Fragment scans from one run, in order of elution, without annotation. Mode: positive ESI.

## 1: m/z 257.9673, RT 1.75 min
234.9508 ... 100
252.9614 ... 25
257.9668 ... 15

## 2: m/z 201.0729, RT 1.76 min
67.0817 ... 1
108.9575 ... 3
125.9600 ... 2
136.9529 ... 11
159.9685 ... 2
169.8379 ... 1
177.1013 ... 1
177.9553 ... 9
194.9412 ... 2
195.9419 ... 6
195.9662 ... 5
201.0732 ... 100

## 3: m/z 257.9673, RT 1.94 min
234.9507 ... 100
252.9612 ... 24
257.9666 ... 16

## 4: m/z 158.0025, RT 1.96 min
97.0071 ... 19
106.9915 ... 20
125.0020 ... 100
148.0181 ... 4
158.0024 ... 8

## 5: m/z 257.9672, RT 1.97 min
234.9511 ... 100
252.9615 ... 22
257.9672 ... 16

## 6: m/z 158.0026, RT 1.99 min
97.0072 ... 19
106.9916 ... 19
125.0022 ... 100
148.0182 ... 3
158.0025 ... 9

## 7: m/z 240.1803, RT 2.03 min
92.9301 ... 5
119.0277 ... 6
125.8817 ... 8
136.9041 ... 10
195.1223 ... 18
216.9154 ... 13
220.0358 ... 5
234.9506 ... 100

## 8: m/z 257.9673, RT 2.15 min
234.9508 ... 100
252.9614 ... 21
257.9669 ... 15

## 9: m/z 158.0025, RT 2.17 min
97.0071 ... 19
106.9914 ... 20
125.0020 ... 100
158.0024 ... 8

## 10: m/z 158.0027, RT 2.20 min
97.0071 ... 20
106.9915 ... 19
125.0021 ... 100
148.0181 ... 3
158.0024 ... 8

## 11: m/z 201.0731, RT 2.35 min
108.9575 ... 2
109.0969 ... 1
136.9531 ... 7
155.1834 ... 1
159.0790 ... 2
162.8210 ... 1
177.0687 ... 1
177.9558 ... 5
182.8479 ... 2
194.9428 ... 2
195.9431 ... 5
195.9650 ... 4
201.0733 ... 100

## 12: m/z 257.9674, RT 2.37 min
234.9509 ... 100
252.9612 ... 24
257.9671 ... 15

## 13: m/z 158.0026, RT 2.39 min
97.0072 ... 19
106.9916 ... 19
125.0022 ... 100
158.0025 ... 8

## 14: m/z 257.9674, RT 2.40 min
234.9511 ... 100
252.9615 ... 25
257.9669 ... 16

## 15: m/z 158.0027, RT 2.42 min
97.0072 ... 19
106.9916 ... 19
125.0022 ... 100
148.0181 ... 3
158.0025 ... 8

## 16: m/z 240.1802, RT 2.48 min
54.0644 ... 5
55.0743 ... 5
65.9528 ... 5
195.1226 ... 16
216.9153 ... 15
234.9512 ... 100

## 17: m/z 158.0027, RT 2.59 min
97.0071 ... 18
106.9915 ... 19
125.0021 ... 100
148.0182 ... 3
158.0025 ... 9

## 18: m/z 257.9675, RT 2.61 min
234.9513 ... 100
252.9618 ... 21
257.9672 ... 13

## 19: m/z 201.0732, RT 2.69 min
61.9434 ... 1
74.0829 ... 1
74.0866 ... 1
81.8795 ... 1
136.9525 ... 4
149.1958 ... 1
177.9548 ... 5
195.9430 ... 5
195.9663 ... 3
201.0733 ... 100

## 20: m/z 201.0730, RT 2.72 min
129.1631 ... 1
136.9532 ... 6
173.0953 ... 2
177.9551 ... 5
194.9431 ... 3
195.9429 ... 7
195.9663 ... 2
197.8315 ... 2
201.0732 ... 100

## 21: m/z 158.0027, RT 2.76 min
97.0072 ... 17
106.9916 ... 19
125.0022 ... 100
158.0025 ... 7

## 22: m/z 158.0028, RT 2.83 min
97.0072 ... 19
106.9916 ... 19
125.0022 ... 100
148.0184 ... 3
158.0025 ... 8

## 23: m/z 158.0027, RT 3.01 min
97.0072 ... 18
106.9916 ... 20
125.0022 ... 100
148.0182 ... 4
158.0025 ... 8

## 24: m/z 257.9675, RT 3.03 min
234.9513 ... 100
252.9616 ... 21
257.9674 ... 16

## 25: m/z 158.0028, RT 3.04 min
97.0072 ... 18
106.9915 ... 19
125.0021 ... 100
148.0182 ... 3
158.0025 ... 8

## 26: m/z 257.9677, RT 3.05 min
234.9510 ... 100
252.9618 ... 20
257.9670 ... 18

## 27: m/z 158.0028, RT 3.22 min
97.0072 ... 18
106.9916 ... 18
125.0022 ... 100
148.0184 ... 4
158.0026 ... 8

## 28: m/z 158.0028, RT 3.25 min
97.0071 ... 18
106.9915 ... 19
125.0021 ... 100
148.0182 ... 3
158.0024 ... 9

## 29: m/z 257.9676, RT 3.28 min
234.9511 ... 100
252.9617 ... 19
257.9670 ... 20

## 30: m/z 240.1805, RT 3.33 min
98.1061 ... 7
152.8470 ... 8
158.1558 ... 8
171.8990 ... 7
185.9073 ... 7
195.1229 ... 18
198.1520 ... 7
234.9518 ... 100

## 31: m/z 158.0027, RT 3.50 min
97.0071 ... 18
106.9915 ... 19
125.0021 ... 100
148.0181 ... 3
158.0025 ... 8

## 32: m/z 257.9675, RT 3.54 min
234.9512 ... 100
252.9614 ... 21
257.9669 ... 17

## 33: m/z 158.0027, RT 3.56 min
97.0072 ... 18
106.9916 ... 19
125.0021 ... 100
148.0181 ... 4
158.0025 ... 9

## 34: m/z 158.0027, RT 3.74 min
97.0071 ... 19
106.9914 ... 19
125.0020 ... 100
158.0023 ... 9

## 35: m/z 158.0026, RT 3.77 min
97.0071 ... 19
106.9914 ... 19
125.0021 ... 100
158.0023 ... 8

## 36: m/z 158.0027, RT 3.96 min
97.0071 ... 18
106.9915 ... 19
125.0021 ... 100
148.0181 ... 3
158.0024 ... 9

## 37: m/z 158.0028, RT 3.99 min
97.0072 ... 19
106.9916 ... 19
125.0022 ... 100
148.0183 ... 3
158.0025 ... 8

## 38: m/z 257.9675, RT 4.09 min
59.9280 ... 3
61.9839 ... 3
66.0510 ... 3
148.9922 ... 3
214.9296 ... 3
234.2251 ... 4
234.9507 ... 100
252.9618 ... 27
257.9669 ... 22

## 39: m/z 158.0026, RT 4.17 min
97.0072 ... 19
106.9915 ... 20
125.0021 ... 100
158.0025 ... 8

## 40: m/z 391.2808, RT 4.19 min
69.9980 ... 6
81.0570 ... 6
136.8514 ... 6
149.0229 ... 100
157.8446 ... 8
162.8266 ... 6
167.0322 ... 14
192.9890 ... 7
265.9628 ... 6
271.1222 ... 6
380.2990 ... 7

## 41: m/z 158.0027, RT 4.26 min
97.0072 ... 18
106.9916 ... 18
125.0022 ... 100
158.0026 ... 9

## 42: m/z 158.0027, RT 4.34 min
97.0071 ... 18
106.9915 ... 19
125.0021 ... 100
158.0025 ... 8

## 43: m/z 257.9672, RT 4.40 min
54.0735 ... 4
59.9368 ... 4
74.9594 ... 5
127.0327 ... 4
139.1607 ... 5
174.0410 ... 5
178.8628 ... 4
210.9388 ... 6
211.1668 ... 5
223.1000 ... 4
234.9510 ... 100
242.0133 ... 4
248.9082 ... 5
252.9605 ... 17
257.9657 ... 20

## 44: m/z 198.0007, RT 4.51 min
60.9579 ... 25
70.0548 ... 23
78.0693 ... 24
98.9337 ... 26
113.0574 ... 26
126.0362 ... 24
138.0554 ... 27
157.0970 ... 30
160.2061 ... 25
192.9479 ... 38
198.0007 ... 100

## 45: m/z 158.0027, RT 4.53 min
97.0072 ... 19
106.9915 ... 19
125.0021 ... 100
148.0181 ... 3
158.0024 ... 8

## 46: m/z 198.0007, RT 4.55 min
70.0779 ... 35
71.0298 ... 34
73.9208 ... 37
82.0140 ... 33
94.8900 ... 39
122.0425 ... 36
127.0649 ... 39
192.9489 ... 55
197.9998 ... 100

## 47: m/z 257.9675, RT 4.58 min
65.9896 ... 5
66.0167 ... 5
91.0560 ... 5
120.0054 ... 5
139.9266 ... 5
174.1627 ... 5
234.9509 ... 100
252.9611 ... 17
257.9668 ... 17

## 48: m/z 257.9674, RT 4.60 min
182.8400 ... 4
234.9512 ... 100
252.9616 ... 25
257.9682 ... 14

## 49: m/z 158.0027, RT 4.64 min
97.0071 ... 19
106.9915 ... 20
125.0021 ... 100
148.0180 ... 3
158.0024 ... 8

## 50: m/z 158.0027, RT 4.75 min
97.0072 ... 18
106.9915 ... 19
125.0021 ... 100
158.0024 ... 8

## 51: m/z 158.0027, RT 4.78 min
97.0072 ... 19
106.9916 ... 20
125.0022 ... 100
148.0183 ... 3
158.0026 ... 8

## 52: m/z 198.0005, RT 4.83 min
68.8792 ... 22
72.0848 ... 25
97.9358 ... 28
116.1588 ... 26
119.8864 ... 24
161.0740 ... 26
176.0510 ... 26
176.9510 ... 29
198.0007 ... 100

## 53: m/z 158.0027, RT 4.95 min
97.0072 ... 18
106.9915 ... 19
125.0021 ... 100
148.0182 ... 3
158.0024 ... 8

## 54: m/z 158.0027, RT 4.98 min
97.0071 ... 18
106.9915 ... 20
125.0021 ... 100
148.0181 ... 4
158.0024 ... 8

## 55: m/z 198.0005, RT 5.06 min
62.9551 ... 33
70.0392 ... 37
73.0661 ... 40
87.0966 ... 31
96.0641 ... 36
131.0438 ... 35
140.9617 ... 34
157.9806 ... 35
162.0775 ... 29
180.1009 ... 54
197.9998 ... 100

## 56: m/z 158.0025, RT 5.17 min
97.0071 ... 18
106.9915 ... 18
125.0021 ... 100
148.0180 ... 3
158.0024 ... 8

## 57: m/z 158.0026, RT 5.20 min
97.0070 ... 18
106.9914 ... 17
125.0020 ... 100
158.0022 ... 9

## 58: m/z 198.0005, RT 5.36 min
68.9122 ... 38
79.0231 ... 50
92.0076 ... 48
128.0273 ... 41
179.0587 ... 49
198.0002 ... 100

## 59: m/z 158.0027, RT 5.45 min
97.0073 ... 19
106.9916 ... 19
125.0023 ... 100
148.0182 ... 4
158.0026 ... 8

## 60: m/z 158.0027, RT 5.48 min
97.0072 ... 18
106.9916 ... 18
125.0022 ... 100
148.0182 ... 4
158.0025 ... 9

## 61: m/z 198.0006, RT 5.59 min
85.9037 ... 35
181.1074 ... 40
192.0563 ... 32
198.0000 ... 100

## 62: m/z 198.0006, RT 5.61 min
74.9975 ... 40
80.0844 ... 40
109.0719 ... 42
119.9155 ... 48
125.9165 ... 40
126.0058 ... 42
138.0910 ... 64
166.0567 ... 48
169.8948 ... 41
190.9998 ... 40
198.0006 ... 100

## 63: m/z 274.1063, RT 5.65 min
148.9839 ... 4
166.9946 ... 74
168.9735 ... 4
182.9895 ... 72
190.0107 ... 6
206.0049 ... 6
251.0883 ... 100
269.1005 ... 5
274.1031 ... 12

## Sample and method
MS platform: Q Exactive
Run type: blank
Data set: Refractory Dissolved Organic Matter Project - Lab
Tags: dissolved organic matter
